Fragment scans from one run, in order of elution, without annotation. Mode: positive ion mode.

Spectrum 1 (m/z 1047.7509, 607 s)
strong (>30%): 195.0356 1047.7494
medium (5-30%): 853.7103
weak (<5%): 116.9691

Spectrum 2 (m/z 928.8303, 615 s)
strong (>30%): 928.8253
medium (5-30%): 100.1130
weak (<5%): 83.0869 184.0725

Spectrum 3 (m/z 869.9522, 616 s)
strong (>30%): 184.0732 575.4795 598.4786 599.4957 599.5300 601.5082 601.5303 602.5263 852.6946 855.7326

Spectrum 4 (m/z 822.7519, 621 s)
strong (>30%): 523.4667 549.4814 551.4966 577.5123 822.7437
medium (5-30%): 239.2366 551.0204 805.7220
weak (<5%): 550.4706 820.1122

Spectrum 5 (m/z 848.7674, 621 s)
strong (>30%): 549.4808 575.4962 577.5106 603.5281 848.7584
medium (5-30%): 265.2518 551.0199 551.5016 831.7368 846.0444

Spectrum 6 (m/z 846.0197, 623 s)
strong (>30%): 184.0733 547.4673 549.4902 573.4877 574.4893 575.5059 661.6039
medium (5-30%): 185.0777 551.5059 810.7031

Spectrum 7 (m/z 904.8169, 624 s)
strong (>30%): 904.8143
medium (5-30%): 603.5261 604.5266 605.5316 606.5432
weak (<5%): 100.1133 601.5258 602.5228 607.5436 887.7817

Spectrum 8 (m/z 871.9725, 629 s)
strong (>30%): 184.0737
medium (5-30%): 185.0780 573.4872 574.4874 575.5016 599.5009 600.5077 601.5109 854.7316 855.7402

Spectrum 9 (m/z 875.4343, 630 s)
strong (>30%): 575.5005 576.5040 577.5162 578.5195 601.5165 602.5202 603.5326 604.5358
medium (5-30%): 858.7590
weak (<5%): 857.7560

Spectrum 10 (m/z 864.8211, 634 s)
strong (>30%): 563.4985 564.5037 565.5073 576.5034 577.5101 578.5186 579.5217 590.5170 591.5236
medium (5-30%): 593.5396

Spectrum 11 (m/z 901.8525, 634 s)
strong (>30%): 601.5148 602.5173 603.5314 604.5333
medium (5-30%): 577.5157 578.5187 628.5339 884.7715
weak (<5%): 600.5035 866.7578

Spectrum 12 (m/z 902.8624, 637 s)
strong (>30%): 603.5260
medium (5-30%): 265.2516 339.2883 575.4984 604.5615 604.9302 605.1384 605.3293 605.5188 885.7820

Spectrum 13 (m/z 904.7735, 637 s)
strong (>30%): 603.5301 604.5322 605.5350
medium (5-30%): 887.7905

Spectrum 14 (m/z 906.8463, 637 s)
strong (>30%): 604.5338 605.5362 606.5394 607.5428
medium (5-30%): 603.5295 889.7963

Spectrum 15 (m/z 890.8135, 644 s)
strong (>30%): 577.5147 591.5289 603.5291 617.5456 890.8066
medium (5-30%): 575.5007 589.5164 605.5457 619.5631 873.7846

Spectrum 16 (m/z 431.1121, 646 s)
strong (>30%): 195.0361 237.0835
medium (5-30%): 116.9681 431.1134
weak (<5%): 134.9791

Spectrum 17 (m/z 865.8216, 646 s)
strong (>30%): 565.5162 566.5196 577.5168 578.5198 591.5317 592.5349
medium (5-30%): 551.4995 552.5029 563.5006 564.5042

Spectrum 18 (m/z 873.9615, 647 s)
strong (>30%): 184.0730 573.4837 574.4888 575.4988 576.5004 601.5161 602.5197 856.7443
medium (5-30%): 185.0771 600.5029

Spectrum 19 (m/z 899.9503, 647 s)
strong (>30%): 599.4991 600.5031 601.5145 602.5178 882.7590
medium (5-30%): 575.4983 577.5145 603.5282 604.5322 617.5441

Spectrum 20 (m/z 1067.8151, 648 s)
strong (>30%): 195.0355 873.7053 1067.8037
medium (5-30%): 872.7066 909.7725
weak (<5%): 184.0741

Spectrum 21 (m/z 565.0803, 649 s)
strong (>30%): 371.0536
medium (5-30%): 195.0354 310.9961 329.0063 565.0800

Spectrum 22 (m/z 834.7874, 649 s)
strong (>30%): 535.5051 537.5212 561.5192 563.5365 834.7805
medium (5-30%): 549.4817 575.5044 577.5163 589.5494 817.7559

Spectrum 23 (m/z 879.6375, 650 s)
strong (>30%): 577.5135 578.5168 579.5287 580.5315 605.5447 606.5480
medium (5-30%): 552.5044 862.7860 876.9924
weak (<5%): 551.5009

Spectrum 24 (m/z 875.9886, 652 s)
strong (>30%): 575.5000 576.5045 578.5178 602.5190 604.5360
medium (5-30%): 577.5151 601.5156 603.5311 690.6437 858.7611

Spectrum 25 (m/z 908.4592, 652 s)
strong (>30%): 605.5397 606.5450 607.5529 608.5557
medium (5-30%): 579.5255 580.5263 604.5362 609.5599 633.5678 634.5696

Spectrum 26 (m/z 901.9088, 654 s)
strong (>30%): 601.5164 602.5192 604.5352
medium (5-30%): 184.0738 603.5325 884.7746

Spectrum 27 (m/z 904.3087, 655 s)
strong (>30%): 603.5298 605.5446
medium (5-30%): 577.5158 604.5377 607.5591 631.5626 887.8005
weak (<5%): 265.2524 575.4998

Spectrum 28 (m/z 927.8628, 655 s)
strong (>30%): 603.5326 604.5388 605.5420 628.5317 631.5599
medium (5-30%): 577.5179 602.5211 627.5388 630.5529 910.7913

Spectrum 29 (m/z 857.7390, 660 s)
strong (>30%): 559.5438 560.5441 840.7839
medium (5-30%): 557.5289 558.5345 561.5527 562.5594 585.5592 586.5620
weak (<5%): 601.5052

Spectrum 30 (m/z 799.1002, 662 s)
strong (>30%): 217.0178 411.0470 605.0721
medium (5-30%): 799.0999
weak (<5%): 587.0632

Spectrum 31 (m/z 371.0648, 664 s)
strong (>30%): 116.9688 195.0363
medium (5-30%): 134.9803 184.8614 268.9498 310.9959 329.0052 353.0430
weak (<5%): 118.9829 192.8998

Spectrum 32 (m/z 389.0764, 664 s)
strong (>30%): 195.0364
medium (5-30%): 116.9686 371.0539
weak (<5%): 134.9785

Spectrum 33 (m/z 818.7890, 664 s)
strong (>30%): 547.4724 547.5435 818.7886
medium (5-30%): 184.0732 519.5114 521.5270 573.4870 575.5045 633.5823 760.5843

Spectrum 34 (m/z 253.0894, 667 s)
strong (>30%): 59.0633 116.9685 195.0363
medium (5-30%): 134.9791 253.0890

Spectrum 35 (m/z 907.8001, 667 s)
strong (>30%): 605.5486 606.5518 607.5656 608.5676 634.5831
medium (5-30%): 577.5189 578.5217 633.5793

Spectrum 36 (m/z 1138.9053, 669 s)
strong (>30%): 502.2882 752.5518 1138.9072
medium (5-30%): 459.2487

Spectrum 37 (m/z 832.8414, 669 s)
strong (>30%): 533.5275 561.5583
medium (5-30%): 535.5433 559.5422 815.7808

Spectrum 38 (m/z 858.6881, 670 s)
strong (>30%): 559.5420 561.5578 587.5729 858.6915
medium (5-30%): 184.0732 585.5569 738.5759 841.7988
weak (<5%): 798.6059

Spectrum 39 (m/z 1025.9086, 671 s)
strong (>30%): 195.0357 1025.9128
weak (<5%): 59.0628 116.9686

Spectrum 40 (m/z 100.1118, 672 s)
strong (>30%): 55.0576 83.0880 100.1144
weak (<5%): 53.0413

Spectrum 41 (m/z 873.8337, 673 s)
strong (>30%): 184.0732 573.4840 574.4899 575.5022 576.5048 600.5032 601.5168 602.5209 856.7434
medium (5-30%): 688.6292

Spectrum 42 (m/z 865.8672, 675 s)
strong (>30%): 565.5527 566.5569 591.5684 592.5727 594.5883 848.8091
medium (5-30%): 564.5405 578.5173 593.5835 620.6036

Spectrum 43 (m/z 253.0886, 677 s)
strong (>30%): 59.0632 116.9687 195.0368
medium (5-30%): 134.9787 253.0904

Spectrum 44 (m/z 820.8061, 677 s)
strong (>30%): 547.4697 547.5410 549.4836 549.5557 575.4983 820.8008
medium (5-30%): 521.4513 521.5248 523.4713 575.5737

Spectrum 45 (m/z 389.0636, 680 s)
strong (>30%): 116.9686 195.0365
medium (5-30%): 371.0536 389.0654
weak (<5%): 134.9786

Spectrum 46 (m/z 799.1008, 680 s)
strong (>30%): 217.0180 411.0461
medium (5-30%): 605.0737 799.0995

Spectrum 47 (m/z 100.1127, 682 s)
strong (>30%): 55.0572 83.0879 100.1148
weak (<5%): 53.0419

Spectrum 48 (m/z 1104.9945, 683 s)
strong (>30%): 577.5167 1104.9993
medium (5-30%): 549.4852 551.4994 575.4996 831.7388 910.7950 1087.9683
weak (<5%): 579.5298 805.7227

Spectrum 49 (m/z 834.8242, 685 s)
strong (>30%): 535.5419 561.5577 834.8203
medium (5-30%): 563.5729
weak (<5%): 817.7947

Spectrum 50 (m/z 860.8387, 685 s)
strong (>30%): 561.5573 860.8357
medium (5-30%): 563.5729 587.5723 589.5883 843.8112

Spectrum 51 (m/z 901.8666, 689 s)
strong (>30%): 601.5172 602.5214 604.5344
medium (5-30%): 603.5327 884.7727
weak (<5%): 59.0632

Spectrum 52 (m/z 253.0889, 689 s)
strong (>30%): 59.0636 116.9685 195.0366
medium (5-30%): 134.9791 253.0907

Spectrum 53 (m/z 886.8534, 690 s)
strong (>30%): 587.5730 589.5894 886.8518
medium (5-30%): 869.8316
weak (<5%): 184.0726 587.5082 589.5153 601.5162 615.6096

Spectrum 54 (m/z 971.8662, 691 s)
strong (>30%): 671.6411 672.6320 674.6479 872.7038 872.7402 954.8914
medium (5-30%): 567.2362 630.5485 673.6277 673.6581

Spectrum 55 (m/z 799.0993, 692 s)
strong (>30%): 217.0179 411.0460
medium (5-30%): 605.0724 799.0992

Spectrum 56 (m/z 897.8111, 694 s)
strong (>30%): 897.8184
weak (<5%): 207.9988 599.5048 600.5046 690.6432 712.6257 837.6891 838.6204 880.7404 894.9554

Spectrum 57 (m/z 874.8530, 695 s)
strong (>30%): 575.5009 577.5159 601.5169 603.5319 689.6414
medium (5-30%): 575.5665 603.6019 857.7543

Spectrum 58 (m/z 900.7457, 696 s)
strong (>30%): 601.5171 603.5319
medium (5-30%): 883.7697

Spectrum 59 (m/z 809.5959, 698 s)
strong (>30%): 750.5689 809.5916
medium (5-30%): 535.5450 536.5415 549.5021 626.5809 689.6389 689.6592 711.6239 750.5935

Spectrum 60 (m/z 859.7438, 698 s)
strong (>30%): 859.7459
medium (5-30%): 59.0624 184.0728 674.6249 760.5832 774.5161
weak (<5%): 573.4792 588.4957 756.5527 774.5507

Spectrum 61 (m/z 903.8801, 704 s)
strong (>30%): 603.5323 604.5361
medium (5-30%): 886.7896

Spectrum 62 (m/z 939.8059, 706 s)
strong (>30%): 939.8068
medium (5-30%): 59.0631 854.7206 879.7234 881.7573
weak (<5%): 783.5589 854.7628 857.7538 881.8047 922.4902

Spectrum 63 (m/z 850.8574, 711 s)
strong (>30%): 551.5012 577.5171
medium (5-30%): 550.4903 576.5044 577.5867 578.5200 579.5255
weak (<5%): 549.4852

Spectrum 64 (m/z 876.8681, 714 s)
strong (>30%): 577.5168 603.5327
medium (5-30%): 575.5010 576.5044 605.6204
weak (<5%): 577.5872 579.5251 691.6454 859.7703

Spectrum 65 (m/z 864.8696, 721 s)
strong (>30%): 591.6045 864.8682
medium (5-30%): 535.5424 563.5744 565.5149 577.5150 577.5932 591.5347 605.6168 782.5674

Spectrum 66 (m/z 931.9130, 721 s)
strong (>30%): 873.7070 931.9089
medium (5-30%): 59.0630 100.1130 603.5275 604.5366 631.5656 632.5664
weak (<5%): 184.0738 914.8267

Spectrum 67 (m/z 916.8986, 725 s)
strong (>30%): 617.6182 645.6527 916.8984
medium (5-30%): 59.0627 561.5582 589.5900 603.5316 617.5472
weak (<5%): 858.6912 899.8730

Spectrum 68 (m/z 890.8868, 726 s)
strong (>30%): 591.6072 619.6395 890.8834
medium (5-30%): 59.0629 533.5298 561.5602 591.5323 603.5331 617.6215 803.5528

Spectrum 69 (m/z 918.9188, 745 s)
strong (>30%): 619.6361 918.9127
medium (5-30%): 59.0631 561.5576 563.5738 575.5733 589.5883 645.6516 647.6654 831.5812

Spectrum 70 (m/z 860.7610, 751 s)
strong (>30%): 675.6273 860.7612
medium (5-30%): 561.4869 563.4985 575.5004 589.5166
weak (<5%): 587.4987 601.5147

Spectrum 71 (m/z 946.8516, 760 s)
strong (>30%): 946.8463
weak (<5%): 59.0631 88.0765 589.5894 591.6042 603.6051 617.6243 647.6712 752.5544 782.5712

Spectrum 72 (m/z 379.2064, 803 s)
strong (>30%): 217.0172 280.0951
medium (5-30%): 149.0226 195.0359 214.9522 258.9666 279.0931 300.8848 318.9792 379.2054

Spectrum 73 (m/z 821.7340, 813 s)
strong (>30%): 821.7368
medium (5-30%): 522.4565 547.4709 548.4721 549.4856 550.4890 576.5041
weak (<5%): 521.4559 575.5029 804.7084

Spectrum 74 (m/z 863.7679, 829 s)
strong (>30%): 863.7759
medium (5-30%): 59.0630 564.5034 590.5305
weak (<5%): 563.5016 578.5201 589.5065 592.5433 678.6323 776.5194

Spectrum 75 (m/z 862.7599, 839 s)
strong (>30%): 563.5015 575.5015 589.5182 677.6304 775.5173
medium (5-30%): 59.0628 577.5179 591.5301 603.5246 689.6440

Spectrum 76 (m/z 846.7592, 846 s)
strong (>30%): 575.5014 661.6084 846.7469
medium (5-30%): 547.4695 549.4860 573.4850

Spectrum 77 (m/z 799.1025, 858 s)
strong (>30%): 217.0175 411.0457 605.0732
medium (5-30%): 799.1011
weak (<5%): 587.0552

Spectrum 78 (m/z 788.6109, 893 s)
strong (>30%): 788.6130
medium (5-30%): 184.0731 603.5322

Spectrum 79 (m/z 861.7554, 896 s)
strong (>30%): 676.6301 861.7624
medium (5-30%): 59.0629 675.6255

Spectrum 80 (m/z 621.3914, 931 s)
strong (>30%): 621.3920
medium (5-30%): 133.0858 427.0117 603.0305 612.8788
weak (<5%): 89.0600 177.1127 217.0192 232.9862 324.9044

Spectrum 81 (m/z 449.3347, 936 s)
strong (>30%): 59.0633 449.3406
medium (5-30%): 195.0361 238.9981 361.0291 368.3366 388.9812
weak (<5%): 116.9677 272.9733 388.9213

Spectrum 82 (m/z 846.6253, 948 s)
strong (>30%): 661.6088 846.6201
medium (5-30%): 547.4719 573.4868 575.5023
weak (<5%): 549.4866

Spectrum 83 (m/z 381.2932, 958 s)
strong (>30%): 238.9997 321.0020 381.2960
medium (5-30%): 195.0370 217.0169 260.9572 303.9737 320.9472 363.9998
weak (<5%): 278.9650

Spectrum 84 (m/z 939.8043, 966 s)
strong (>30%): 939.8080
medium (5-30%): 59.0624 879.5418
weak (<5%): 775.8583 799.6962 854.7466 861.8306 879.4650 881.7552 922.4686

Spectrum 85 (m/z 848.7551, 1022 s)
strong (>30%): 575.5002 848.7654
medium (5-30%): 549.4868 551.5003 577.5158 663.6170
weak (<5%): 576.5053 603.5356 661.6083 662.6135

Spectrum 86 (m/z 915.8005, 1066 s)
strong (>30%): 915.8074
medium (5-30%): 59.0640 828.5664 855.4763
weak (<5%): 717.9774 730.6625 769.5037 852.5529 855.6009 876.7885

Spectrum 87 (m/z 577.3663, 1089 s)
strong (>30%): 374.9372 456.9400 577.3676
medium (5-30%): 133.0858 177.1122 298.9517 352.8620 394.9295 436.9169 568.8580

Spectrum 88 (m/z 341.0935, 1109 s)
strong (>30%): 341.0962
medium (5-30%): 98.9748 158.9967 214.9558 220.9429 229.0409 247.0553 280.9336 296.9561
weak (<5%): 260.9541

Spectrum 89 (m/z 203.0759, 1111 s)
strong (>30%): 82.9993 101.0095 143.0197 143.0548
medium (5-30%): 111.0032 155.0835 161.0321 161.0637 167.0792 203.0757

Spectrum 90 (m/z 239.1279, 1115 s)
strong (>30%): 98.9756 105.0337 163.0764
medium (5-30%): 59.0526 116.9683 136.9316 180.9769 196.0450 197.0451 223.1294

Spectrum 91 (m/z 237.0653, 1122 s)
strong (>30%): 116.9680 195.0354
medium (5-30%): 88.9371 98.9758 134.9785 158.9965 159.0323
weak (<5%): 114.9531

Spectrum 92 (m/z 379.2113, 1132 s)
strong (>30%): 214.9538 258.9637
medium (5-30%): 154.9324 172.9427 196.9429 256.9648 256.9993 257.9666 275.0099 318.9984

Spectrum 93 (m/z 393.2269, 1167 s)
strong (>30%): 149.0237 272.9394
medium (5-30%): 113.0601 194.9075 212.9163 216.9517 232.9850 271.9391 332.8672 374.9330

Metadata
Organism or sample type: Mus musculus
Run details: method: QTOF positive mode; time: 36 weeks of age; material: sciatic nerve; strain: BTBR; treatment: control diet; genotype: ob/+ heterozygote
Title: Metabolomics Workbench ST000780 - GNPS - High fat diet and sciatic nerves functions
